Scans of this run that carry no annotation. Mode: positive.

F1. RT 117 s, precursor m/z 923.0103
| m/z | rel. int. |
|---|---|
| 321.9246 | 245 |
| 433.9367 | 148 |
| 453.9450 | 202 |
| 543.9537 | 147 |
| 545.9523 | 130 |
| 565.9559 | 320 |
| 677.9719 | 583 |
| 789.9842 | 801 |
| 790.9882 | 121 |
| 923.0102 | 999 |

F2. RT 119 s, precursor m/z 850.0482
| m/z | rel. int. |
|---|---|
| 451.9504 | 51 |
| 543.9548 | 126 |
| 563.9614 | 103 |
| 583.9722 | 52 |
| 655.9706 | 66 |
| 675.9764 | 216 |
| 676.9782 | 48 |
| 695.9824 | 46 |
| 807.9996 | 999 |
| 808.9971 | 191 |

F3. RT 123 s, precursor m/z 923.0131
| m/z | rel. int. |
|---|---|
| 321.9279 | 220 |
| 433.9388 | 140 |
| 453.9456 | 268 |
| 565.9601 | 358 |
| 657.9692 | 167 |
| 677.9730 | 582 |
| 678.9765 | 118 |
| 789.9862 | 750 |
| 790.9918 | 118 |
| 923.0115 | 999 |

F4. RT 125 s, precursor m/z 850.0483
| m/z | rel. int. |
|---|---|
| 319.9400 | 71 |
| 359.9488 | 58 |
| 523.9475 | 56 |
| 543.9549 | 103 |
| 563.9605 | 90 |
| 655.9650 | 71 |
| 675.9738 | 126 |
| 695.9910 | 64 |
| 807.9987 | 999 |
| 808.9899 | 218 |

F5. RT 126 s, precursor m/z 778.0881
| m/z | rel. int. |
|---|---|
| 297.9269 | 104 |
| 409.9421 | 82 |
| 429.9453 | 105 |
| 434.7249 | 64 |
| 449.9535 | 53 |
| 541.9590 | 69 |
| 561.9576 | 175 |
| 693.9877 | 999 |
| 694.9943 | 58 |
| 734.3047 | 69 |

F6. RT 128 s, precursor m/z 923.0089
| m/z | rel. int. |
|---|---|
| 321.9301 | 291 |
| 433.9375 | 168 |
| 453.9441 | 183 |
| 565.9560 | 355 |
| 657.9601 | 94 |
| 677.9733 | 745 |
| 678.9666 | 119 |
| 789.9849 | 802 |
| 790.9840 | 131 |
| 923.0078 | 999 |

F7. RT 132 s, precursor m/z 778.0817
| m/z | rel. int. |
|---|---|
| 275.9996 | 77 |
| 297.9383 | 134 |
| 317.9457 | 102 |
| 385.2612 | 73 |
| 437.1155 | 77 |
| 449.9617 | 142 |
| 539.1001 | 80 |
| 561.9644 | 271 |
| 693.9874 | 999 |
| 694.9913 | 84 |

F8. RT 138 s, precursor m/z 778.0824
| m/z | rel. int. |
|---|---|
| 396.3876 | 78 |
| 429.9455 | 107 |
| 449.9490 | 87 |
| 493.7537 | 76 |
| 501.0469 | 71 |
| 525.8898 | 70 |
| 561.9738 | 170 |
| 693.9869 | 999 |
| 694.9971 | 160 |
| 730.2158 | 76 |

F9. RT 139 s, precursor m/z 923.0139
| m/z | rel. int. |
|---|---|
| 321.9295 | 270 |
| 341.9337 | 140 |
| 453.9474 | 174 |
| 545.9536 | 149 |
| 565.9600 | 346 |
| 677.9733 | 729 |
| 678.9712 | 155 |
| 789.9863 | 835 |
| 790.9931 | 174 |
| 923.0109 | 999 |

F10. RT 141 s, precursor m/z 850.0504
| m/z | rel. int. |
|---|---|
| 391.9504 | 42 |
| 431.9549 | 71 |
| 451.9597 | 61 |
| 523.9564 | 45 |
| 543.9612 | 51 |
| 635.9644 | 50 |
| 675.9785 | 221 |
| 807.9980 | 999 |
| 809.0001 | 148 |
| 809.9852 | 42 |

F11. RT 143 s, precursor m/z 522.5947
| m/z | rel. int. |
|---|---|
| 298.3446 | 69 |
| 313.3149 | 50 |
| 330.9756 | 48 |
| 344.8638 | 53 |
| 385.7732 | 46 |
| 437.0131 | 47 |
| 443.2902 | 70 |
| 451.4917 | 62 |
| 457.0397 | 50 |
| 522.5953 | 999 |

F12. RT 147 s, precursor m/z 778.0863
| m/z | rel. int. |
|---|---|
| 297.9200 | 64 |
| 335.9379 | 71 |
| 541.9547 | 78 |
| 551.7681 | 75 |
| 561.9597 | 153 |
| 621.1907 | 78 |
| 693.9931 | 999 |
| 694.9889 | 171 |
| 695.9695 | 110 |
| 729.8029 | 87 |

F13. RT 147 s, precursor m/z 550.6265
| m/z | rel. int. |
|---|---|
| 202.1512 | 93 |
| 298.3596 | 104 |
| 300.8939 | 80 |
| 340.8864 | 71 |
| 360.9094 | 66 |
| 424.4721 | 71 |
| 452.2017 | 72 |
| 498.4879 | 82 |
| 548.6010 | 69 |
| 550.6239 | 999 |

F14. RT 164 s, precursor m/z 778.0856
| m/z | rel. int. |
|---|---|
| 409.9347 | 71 |
| 416.7848 | 73 |
| 447.4292 | 73 |
| 449.9423 | 222 |
| 523.0101 | 75 |
| 545.4376 | 103 |
| 561.9619 | 54 |
| 693.9854 | 999 |
| 694.9940 | 129 |
| 696.0107 | 58 |

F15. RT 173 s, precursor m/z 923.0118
| m/z | rel. int. |
|---|---|
| 321.9283 | 204 |
| 431.9427 | 203 |
| 433.9384 | 157 |
| 453.9479 | 227 |
| 545.9463 | 200 |
| 565.9562 | 413 |
| 677.9739 | 915 |
| 789.9842 | 949 |
| 790.9824 | 270 |
| 923.0081 | 999 |

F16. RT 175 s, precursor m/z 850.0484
| m/z | rel. int. |
|---|---|
| 215.0108 | 45 |
| 319.9332 | 80 |
| 543.9587 | 83 |
| 563.9547 | 46 |
| 583.9697 | 94 |
| 647.5032 | 44 |
| 655.9824 | 79 |
| 675.9771 | 232 |
| 807.9985 | 999 |
| 809.0004 | 210 |

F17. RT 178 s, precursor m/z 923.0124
| m/z | rel. int. |
|---|---|
| 321.9290 | 320 |
| 433.9374 | 172 |
| 453.9456 | 221 |
| 565.9636 | 330 |
| 657.9681 | 152 |
| 677.9721 | 907 |
| 678.9745 | 147 |
| 789.9857 | 999 |
| 790.9849 | 171 |
| 923.0079 | 958 |

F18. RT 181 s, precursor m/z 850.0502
| m/z | rel. int. |
|---|---|
| 254.9705 | 56 |
| 339.9407 | 84 |
| 431.9478 | 75 |
| 451.9443 | 69 |
| 471.9671 | 92 |
| 543.9457 | 66 |
| 563.9653 | 58 |
| 675.9741 | 230 |
| 807.9987 | 999 |
| 809.0013 | 160 |

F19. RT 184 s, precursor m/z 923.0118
| m/z | rel. int. |
|---|---|
| 321.9288 | 319 |
| 453.9474 | 198 |
| 545.9540 | 126 |
| 565.9586 | 399 |
| 657.9645 | 164 |
| 677.9755 | 553 |
| 678.9772 | 159 |
| 789.9883 | 780 |
| 790.9920 | 180 |
| 923.0091 | 999 |

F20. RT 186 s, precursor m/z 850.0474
| m/z | rel. int. |
|---|---|
| 319.9379 | 72 |
| 451.9521 | 54 |
| 543.9512 | 139 |
| 564.9657 | 54 |
| 655.9883 | 62 |
| 675.9906 | 198 |
| 693.9865 | 80 |
| 695.9980 | 67 |
| 808.0021 | 999 |
| 809.0026 | 207 |

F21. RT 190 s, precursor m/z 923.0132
| m/z | rel. int. |
|---|---|
| 321.9254 | 194 |
| 433.9446 | 179 |
| 453.9463 | 168 |
| 565.9577 | 364 |
| 657.9645 | 167 |
| 677.9724 | 705 |
| 678.9685 | 151 |
| 789.9869 | 957 |
| 790.9972 | 139 |
| 923.0078 | 999 |

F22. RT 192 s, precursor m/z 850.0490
| m/z | rel. int. |
|---|---|
| 471.9496 | 75 |
| 543.9700 | 129 |
| 563.9600 | 161 |
| 564.9548 | 66 |
| 579.7243 | 68 |
| 675.9772 | 155 |
| 676.9691 | 77 |
| 677.9749 | 80 |
| 807.9918 | 999 |
| 808.9892 | 246 |

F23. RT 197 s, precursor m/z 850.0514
| m/z | rel. int. |
|---|---|
| 299.9273 | 63 |
| 319.9342 | 106 |
| 391.9329 | 60 |
| 411.9412 | 61 |
| 472.9573 | 52 |
| 523.9474 | 69 |
| 564.9518 | 53 |
| 675.9799 | 125 |
| 807.9972 | 999 |
| 809.0004 | 142 |

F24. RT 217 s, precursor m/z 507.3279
| m/z | rel. int. |
|---|---|
| 284.0636 | 64 |
| 443.1593 | 40 |
| 504.2872 | 58 |
| 505.3233 | 83 |
| 507.3243 | 999 |

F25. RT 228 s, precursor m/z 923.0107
| m/z | rel. int. |
|---|---|
| 321.9297 | 119 |
| 341.9340 | 133 |
| 433.9430 | 207 |
| 453.9520 | 172 |
| 565.9598 | 397 |
| 675.9792 | 142 |
| 677.9739 | 654 |
| 789.9868 | 758 |
| 790.9782 | 176 |
| 923.0102 | 999 |

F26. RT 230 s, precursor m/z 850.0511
| m/z | rel. int. |
|---|---|
| 181.0876 | 79 |
| 298.9734 | 79 |
| 391.9337 | 96 |
| 543.9624 | 155 |
| 563.9749 | 67 |
| 625.6960 | 82 |
| 655.9803 | 136 |
| 675.9802 | 263 |
| 807.9951 | 999 |
| 808.9960 | 305 |

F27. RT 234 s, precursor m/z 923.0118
| m/z | rel. int. |
|---|---|
| 319.9306 | 202 |
| 321.9315 | 324 |
| 453.9501 | 190 |
| 545.9537 | 147 |
| 565.9626 | 470 |
| 677.9769 | 639 |
| 678.9708 | 197 |
| 789.9833 | 999 |
| 790.9899 | 179 |
| 923.0107 | 988 |

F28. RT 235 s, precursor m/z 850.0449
| m/z | rel. int. |
|---|---|
| 248.9103 | 62 |
| 265.0229 | 62 |
| 339.9387 | 80 |
| 563.9499 | 112 |
| 583.9948 | 69 |
| 656.9694 | 52 |
| 675.9763 | 220 |
| 679.9696 | 62 |
| 807.9988 | 999 |
| 809.0060 | 213 |

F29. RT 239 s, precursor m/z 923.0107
| m/z | rel. int. |
|---|---|
| 321.9318 | 322 |
| 433.9382 | 173 |
| 453.9527 | 292 |
| 545.9626 | 142 |
| 565.9573 | 435 |
| 677.9741 | 801 |
| 678.9730 | 131 |
| 789.9873 | 945 |
| 790.9898 | 212 |
| 923.0052 | 999 |

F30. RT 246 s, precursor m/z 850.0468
| m/z | rel. int. |
|---|---|
| 319.9407 | 103 |
| 359.9634 | 91 |
| 421.2360 | 67 |
| 432.9471 | 83 |
| 543.9500 | 120 |
| 655.9706 | 83 |
| 675.9820 | 251 |
| 794.3024 | 73 |
| 808.0023 | 999 |
| 808.9969 | 228 |

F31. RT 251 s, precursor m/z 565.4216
| m/z | rel. int. |
|---|---|
| 391.2784 | 49 |
| 533.7564 | 52 |
| 563.3820 | 71 |
| 565.4225 | 999 |

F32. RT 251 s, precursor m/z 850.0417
| m/z | rel. int. |
|---|---|
| 245.9329 | 65 |
| 357.9497 | 76 |
| 359.9337 | 75 |
| 451.9431 | 109 |
| 563.9706 | 122 |
| 655.9924 | 78 |
| 675.9731 | 257 |
| 676.9960 | 106 |
| 808.0010 | 999 |
| 808.9987 | 291 |

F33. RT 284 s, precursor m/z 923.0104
| m/z | rel. int. |
|---|---|
| 321.9297 | 214 |
| 341.9366 | 117 |
| 433.9409 | 128 |
| 453.9515 | 189 |
| 545.9513 | 127 |
| 565.9603 | 307 |
| 677.9751 | 673 |
| 678.9613 | 154 |
| 789.9883 | 913 |
| 923.0101 | 999 |

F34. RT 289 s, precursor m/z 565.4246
| m/z | rel. int. |
|---|---|
| 283.2691 | 26 |
| 369.2196 | 27 |
| 562.8639 | 26 |
| 563.4913 | 24 |
| 565.4233 | 999 |

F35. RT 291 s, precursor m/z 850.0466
| m/z | rel. int. |
|---|---|
| 319.9398 | 84 |
| 431.9385 | 67 |
| 543.9631 | 83 |
| 583.9693 | 104 |
| 615.4058 | 63 |
| 675.9662 | 146 |
| 807.9990 | 999 |
| 809.0033 | 135 |
| 846.6059 | 60 |
| 847.5485 | 120 |

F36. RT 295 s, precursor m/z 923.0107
| m/z | rel. int. |
|---|---|
| 319.9294 | 140 |
| 321.9291 | 255 |
| 433.9442 | 143 |
| 453.9425 | 233 |
| 565.9596 | 355 |
| 657.9669 | 165 |
| 677.9772 | 620 |
| 789.9896 | 739 |
| 790.9884 | 205 |
| 923.0110 | 999 |

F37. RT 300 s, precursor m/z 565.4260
| m/z | rel. int. |
|---|---|
| 507.4131 | 17 |
| 525.3962 | 33 |
| 563.4667 | 38 |
| 565.4266 | 999 |

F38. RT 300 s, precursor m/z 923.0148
| m/z | rel. int. |
|---|---|
| 321.9327 | 269 |
| 339.9314 | 147 |
| 433.9418 | 269 |
| 454.9217 | 159 |
| 565.9616 | 208 |
| 657.9611 | 152 |
| 677.9744 | 842 |
| 789.9865 | 958 |
| 790.9861 | 174 |
| 923.0113 | 999 |

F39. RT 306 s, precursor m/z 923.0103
| m/z | rel. int. |
|---|---|
| 321.9301 | 405 |
| 433.9333 | 224 |
| 543.9533 | 131 |
| 545.9480 | 160 |
| 565.9595 | 328 |
| 677.9717 | 889 |
| 678.9719 | 143 |
| 789.9864 | 933 |
| 790.9954 | 218 |
| 923.0112 | 999 |

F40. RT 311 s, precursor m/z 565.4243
| m/z | rel. int. |
|---|---|
| 322.8660 | 57 |
| 485.4899 | 80 |
| 515.3818 | 46 |
| 524.4655 | 54 |
| 525.4000 | 46 |
| 562.8572 | 52 |
| 565.4269 | 999 |

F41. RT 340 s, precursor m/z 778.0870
| m/z | rel. int. |
|---|---|
| 317.9405 | 51 |
| 389.9339 | 143 |
| 409.9401 | 67 |
| 440.0447 | 77 |
| 449.9863 | 65 |
| 561.9816 | 167 |
| 579.9869 | 122 |
| 675.9739 | 100 |
| 693.9927 | 999 |
| 694.9984 | 94 |

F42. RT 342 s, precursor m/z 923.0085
| m/z | rel. int. |
|---|---|
| 250.9125 | 164 |
| 321.9264 | 211 |
| 433.9403 | 170 |
| 453.9561 | 251 |
| 545.9512 | 257 |
| 565.9455 | 217 |
| 657.9632 | 194 |
| 677.9777 | 682 |
| 789.9966 | 999 |
| 923.0107 | 949 |

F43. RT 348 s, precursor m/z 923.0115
| m/z | rel. int. |
|---|---|
| 247.9322 | 164 |
| 250.9222 | 135 |
| 339.9380 | 154 |
| 433.9377 | 238 |
| 451.9554 | 223 |
| 453.9439 | 162 |
| 565.9596 | 254 |
| 677.9775 | 480 |
| 789.9854 | 816 |
| 923.0010 | 999 |

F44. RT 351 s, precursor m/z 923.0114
| m/z | rel. int. |
|---|---|
| 250.9110 | 370 |
| 321.9270 | 303 |
| 348.9740 | 240 |
| 362.9242 | 259 |
| 453.9519 | 408 |
| 454.9332 | 327 |
| 565.9680 | 586 |
| 677.9818 | 740 |
| 789.9930 | 917 |
| 923.0111 | 999 |

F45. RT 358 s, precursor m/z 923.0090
| m/z | rel. int. |
|---|---|
| 229.9244 | 154 |
| 236.9623 | 160 |
| 319.9261 | 130 |
| 411.9338 | 139 |
| 453.9473 | 197 |
| 565.9599 | 248 |
| 677.9682 | 999 |
| 678.9655 | 170 |
| 789.9869 | 705 |
| 923.0089 | 833 |

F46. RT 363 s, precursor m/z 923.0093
| m/z | rel. int. |
|---|---|
| 249.8973 | 150 |
| 319.9307 | 258 |
| 321.9266 | 369 |
| 335.9505 | 117 |
| 521.9666 | 142 |
| 545.9494 | 172 |
| 565.9590 | 386 |
| 677.9772 | 505 |
| 789.9819 | 624 |
| 923.0149 | 999 |

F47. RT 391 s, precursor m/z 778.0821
| m/z | rel. int. |
|---|---|
| 429.9494 | 191 |
| 449.9447 | 139 |
| 541.9571 | 63 |
| 581.9646 | 54 |
| 693.9950 | 999 |
| 694.9911 | 115 |

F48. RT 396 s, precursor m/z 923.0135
| m/z | rel. int. |
|---|---|
| 319.9293 | 145 |
| 321.9319 | 199 |
| 451.9423 | 145 |
| 453.9537 | 189 |
| 565.9610 | 256 |
| 566.9584 | 176 |
| 657.9885 | 150 |
| 677.9869 | 525 |
| 789.9889 | 999 |
| 923.0145 | 564 |

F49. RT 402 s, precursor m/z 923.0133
| m/z | rel. int. |
|---|---|
| 250.9127 | 167 |
| 321.9247 | 279 |
| 433.9323 | 223 |
| 453.9454 | 165 |
| 545.9520 | 146 |
| 565.9529 | 213 |
| 677.9770 | 552 |
| 789.9879 | 816 |
| 790.9922 | 159 |
| 923.0101 | 999 |

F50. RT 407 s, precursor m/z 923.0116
| m/z | rel. int. |
|---|---|
| 321.9298 | 193 |
| 339.9318 | 113 |
| 433.9429 | 160 |
| 453.9527 | 179 |
| 565.9597 | 350 |
| 677.9841 | 446 |
| 678.9484 | 157 |
| 789.9914 | 573 |
| 879.6995 | 116 |
| 923.0205 | 999 |

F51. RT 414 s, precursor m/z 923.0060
| m/z | rel. int. |
|---|---|
| 453.9468 | 390 |
| 545.9690 | 152 |
| 565.9662 | 169 |
| 655.9879 | 147 |
| 675.9854 | 152 |
| 677.9828 | 480 |
| 678.9857 | 183 |
| 789.9947 | 596 |
| 800.5866 | 147 |
| 923.0120 | 999 |

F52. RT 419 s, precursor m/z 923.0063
| m/z | rel. int. |
|---|---|
| 319.9357 | 342 |
| 321.9356 | 294 |
| 341.9311 | 311 |
| 451.9458 | 386 |
| 565.9716 | 359 |
| 657.9529 | 219 |
| 677.9742 | 999 |
| 789.9872 | 915 |
| 791.0068 | 241 |
| 923.0168 | 876 |

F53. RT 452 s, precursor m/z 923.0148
| m/z | rel. int. |
|---|---|
| 321.9323 | 494 |
| 433.9329 | 331 |
| 453.9424 | 400 |
| 565.9666 | 568 |
| 657.9811 | 273 |
| 677.9839 | 999 |
| 678.9821 | 268 |
| 789.9867 | 962 |
| 791.0035 | 247 |
| 923.0072 | 862 |

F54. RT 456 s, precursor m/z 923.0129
| m/z | rel. int. |
|---|---|
| 453.9511 | 149 |
| 563.9578 | 224 |
| 565.9619 | 731 |
| 657.9761 | 319 |
| 675.9648 | 177 |
| 677.9761 | 845 |
| 735.1519 | 161 |
| 769.9902 | 142 |
| 789.9851 | 802 |
| 923.0132 | 999 |

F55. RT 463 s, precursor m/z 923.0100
| m/z | rel. int. |
|---|---|
| 321.9342 | 403 |
| 431.9497 | 274 |
| 433.9633 | 339 |
| 565.9610 | 688 |
| 657.9876 | 279 |
| 677.9795 | 999 |
| 678.9466 | 344 |
| 789.9980 | 918 |
| 790.9932 | 317 |
| 923.0228 | 795 |

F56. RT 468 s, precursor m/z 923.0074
| m/z | rel. int. |
|---|---|
| 236.9594 | 171 |
| 321.9247 | 164 |
| 330.9572 | 217 |
| 545.9520 | 161 |
| 565.9563 | 335 |
| 657.9701 | 279 |
| 677.9699 | 519 |
| 789.9897 | 592 |
| 790.9807 | 181 |
| 923.0070 | 999 |

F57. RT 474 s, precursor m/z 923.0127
| m/z | rel. int. |
|---|---|
| 319.9427 | 238 |
| 321.9250 | 294 |
| 339.9355 | 254 |
| 453.9564 | 258 |
| 565.9668 | 346 |
| 675.9666 | 205 |
| 677.9832 | 588 |
| 789.9947 | 934 |
| 790.9724 | 342 |
| 923.0117 | 999 |

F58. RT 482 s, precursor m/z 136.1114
| m/z | rel. int. |
|---|---|
| 120.0825 | 62 |
| 121.0874 | 317 |
| 122.0938 | 108 |
| 134.0972 | 122 |
| 136.1110 | 999 |

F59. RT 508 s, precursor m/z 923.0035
| m/z | rel. int. |
|---|---|
| 321.9347 | 291 |
| 339.9398 | 149 |
| 341.9451 | 250 |
| 453.9516 | 313 |
| 545.9693 | 130 |
| 565.9592 | 279 |
| 657.9911 | 171 |
| 677.9694 | 723 |
| 789.9806 | 999 |
| 790.9938 | 190 |

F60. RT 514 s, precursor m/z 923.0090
| m/z | rel. int. |
|---|---|
| 320.9222 | 228 |
| 321.9335 | 331 |
| 360.9109 | 144 |
| 451.9428 | 159 |
| 453.9507 | 218 |
| 543.9632 | 212 |
| 565.9596 | 453 |
| 677.9698 | 733 |
| 789.9890 | 774 |
| 923.0124 | 999 |

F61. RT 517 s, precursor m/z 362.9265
| m/z | rel. int. |
|---|---|
| 158.9665 | 999 |
| 226.9488 | 135 |
| 359.3653 | 178 |

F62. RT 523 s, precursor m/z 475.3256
| m/z | rel. int. |
|---|---|
| 342.3479 | 89 |
| 472.2545 | 54 |
| 475.3193 | 999 |

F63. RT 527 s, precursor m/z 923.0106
| m/z | rel. int. |
|---|---|
| 321.9289 | 260 |
| 433.9431 | 122 |
| 453.9494 | 205 |
| 543.9626 | 137 |
| 565.9610 | 301 |
| 677.9741 | 750 |
| 678.9699 | 159 |
| 789.9887 | 810 |
| 790.9916 | 139 |
| 923.0110 | 999 |

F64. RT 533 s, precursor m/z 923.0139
| m/z | rel. int. |
|---|---|
| 319.9352 | 155 |
| 321.9306 | 349 |
| 433.9390 | 162 |
| 453.9513 | 164 |
| 565.9614 | 378 |
| 675.9727 | 153 |
| 677.9767 | 650 |
| 789.9873 | 933 |
| 790.9955 | 179 |
| 923.0139 | 999 |

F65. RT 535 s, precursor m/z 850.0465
| m/z | rel. int. |
|---|---|
| 306.1136 | 84 |
| 431.9424 | 127 |
| 543.9604 | 113 |
| 563.9669 | 161 |
| 565.9556 | 109 |
| 675.9763 | 295 |
| 695.9869 | 111 |
| 722.4173 | 86 |
| 807.9954 | 999 |
| 809.0043 | 290 |

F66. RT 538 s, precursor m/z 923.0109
| m/z | rel. int. |
|---|---|
| 319.9364 | 97 |
| 321.9296 | 278 |
| 433.9390 | 139 |
| 453.9475 | 182 |
| 545.9579 | 123 |
| 565.9622 | 410 |
| 677.9774 | 559 |
| 789.9856 | 856 |
| 790.9927 | 104 |
| 923.0084 | 999 |

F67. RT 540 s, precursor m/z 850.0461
| m/z | rel. int. |
|---|---|
| 236.9583 | 75 |
| 339.9336 | 54 |
| 431.9453 | 99 |
| 451.9581 | 53 |
| 523.9377 | 54 |
| 543.9510 | 153 |
| 655.9736 | 104 |
| 675.9782 | 185 |
| 808.0016 | 999 |
| 808.9977 | 253 |

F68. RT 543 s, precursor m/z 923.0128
| m/z | rel. int. |
|---|---|
| 321.9328 | 227 |
| 433.9333 | 174 |
| 453.9449 | 179 |
| 545.9547 | 159 |
| 565.9619 | 329 |
| 677.9764 | 603 |
| 678.9759 | 132 |
| 789.9858 | 880 |
| 790.9962 | 225 |
| 923.0109 | 999 |

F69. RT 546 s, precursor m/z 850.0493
| m/z | rel. int. |
|---|---|
| 431.9547 | 52 |
| 441.9841 | 42 |
| 451.9462 | 47 |
| 523.9535 | 45 |
| 563.9612 | 87 |
| 675.9775 | 187 |
| 687.9696 | 51 |
| 807.9963 | 999 |
| 809.0033 | 237 |
| 810.0039 | 58 |

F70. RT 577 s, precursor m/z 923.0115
| m/z | rel. int. |
|---|---|
| 321.9312 | 217 |
| 433.9399 | 160 |
| 453.9453 | 183 |
| 565.9606 | 303 |
| 657.9647 | 145 |
| 677.9739 | 649 |
| 678.9718 | 134 |
| 789.9865 | 991 |
| 790.9911 | 142 |
| 923.0128 | 999 |

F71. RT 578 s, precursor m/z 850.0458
| m/z | rel. int. |
|---|---|
| 391.9273 | 53 |
| 451.9417 | 53 |
| 501.0045 | 48 |
| 543.9586 | 115 |
| 563.9670 | 109 |
| 583.9673 | 40 |
| 655.9596 | 95 |
| 675.9776 | 206 |
| 807.9995 | 999 |
| 808.9977 | 188 |

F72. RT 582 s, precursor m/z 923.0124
| m/z | rel. int. |
|---|---|
| 321.9273 | 165 |
| 433.9410 | 122 |
| 453.9489 | 155 |
| 545.9566 | 163 |
| 565.9585 | 359 |
| 657.9674 | 152 |
| 677.9767 | 543 |
| 789.9843 | 999 |
| 790.9904 | 148 |
| 923.0106 | 967 |

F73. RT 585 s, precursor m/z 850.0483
| m/z | rel. int. |
|---|---|
| 245.9420 | 42 |
| 359.9448 | 79 |
| 543.9590 | 32 |
| 583.9786 | 47 |
| 635.9838 | 32 |
| 655.9554 | 42 |
| 675.9787 | 166 |
| 693.9878 | 60 |
| 807.9965 | 999 |
| 808.9954 | 149 |

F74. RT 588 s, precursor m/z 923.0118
| m/z | rel. int. |
|---|---|
| 319.9283 | 149 |
| 321.9265 | 351 |
| 433.9400 | 165 |
| 453.9442 | 257 |
| 545.9524 | 140 |
| 565.9601 | 382 |
| 677.9743 | 759 |
| 789.9841 | 922 |
| 790.9958 | 129 |
| 923.0064 | 999 |

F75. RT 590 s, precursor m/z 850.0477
| m/z | rel. int. |
|---|---|
| 299.9022 | 70 |
| 319.9258 | 73 |
| 431.9553 | 68 |
| 451.9576 | 98 |
| 543.9556 | 79 |
| 583.9595 | 80 |
| 655.9625 | 124 |
| 675.9702 | 159 |
| 807.9968 | 999 |
| 808.9944 | 305 |

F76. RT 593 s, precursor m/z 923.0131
| m/z | rel. int. |
|---|---|
| 319.9307 | 113 |
| 321.9286 | 212 |
| 341.9309 | 122 |
| 453.9451 | 158 |
| 565.9611 | 289 |
| 677.9733 | 637 |
| 678.9713 | 128 |
| 789.9857 | 999 |
| 790.9921 | 155 |
| 923.0090 | 879 |

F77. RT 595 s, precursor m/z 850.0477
| m/z | rel. int. |
|---|---|
| 299.9212 | 60 |
| 359.9527 | 69 |
| 411.9348 | 73 |
| 451.9588 | 60 |
| 543.9537 | 78 |
| 655.9658 | 96 |
| 675.9766 | 233 |
| 695.9838 | 96 |
| 807.9978 | 999 |
| 808.9896 | 352 |

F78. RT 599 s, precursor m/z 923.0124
| m/z | rel. int. |
|---|---|
| 319.9331 | 161 |
| 321.9310 | 235 |
| 433.9408 | 145 |
| 453.9507 | 165 |
| 545.9564 | 114 |
| 565.9626 | 338 |
| 677.9733 | 593 |
| 678.9738 | 155 |
| 789.9864 | 836 |
| 923.0131 | 999 |

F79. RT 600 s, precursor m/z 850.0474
| m/z | rel. int. |
|---|---|
| 359.9564 | 64 |
| 431.9594 | 64 |
| 451.9534 | 64 |
| 543.9594 | 82 |
| 583.9814 | 68 |
| 675.9852 | 201 |
| 676.9816 | 72 |
| 695.9959 | 62 |
| 807.9995 | 999 |
| 808.9973 | 272 |

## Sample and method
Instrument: micrOTOF-Q II
Study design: A tomato plant grown in a garden was swabbed with ethyl acetate soaked swabs at stems, branches, leaves and surrounding soil.
Run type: blank
Title: Tomato Plant 3D Swabs with controls
Accession: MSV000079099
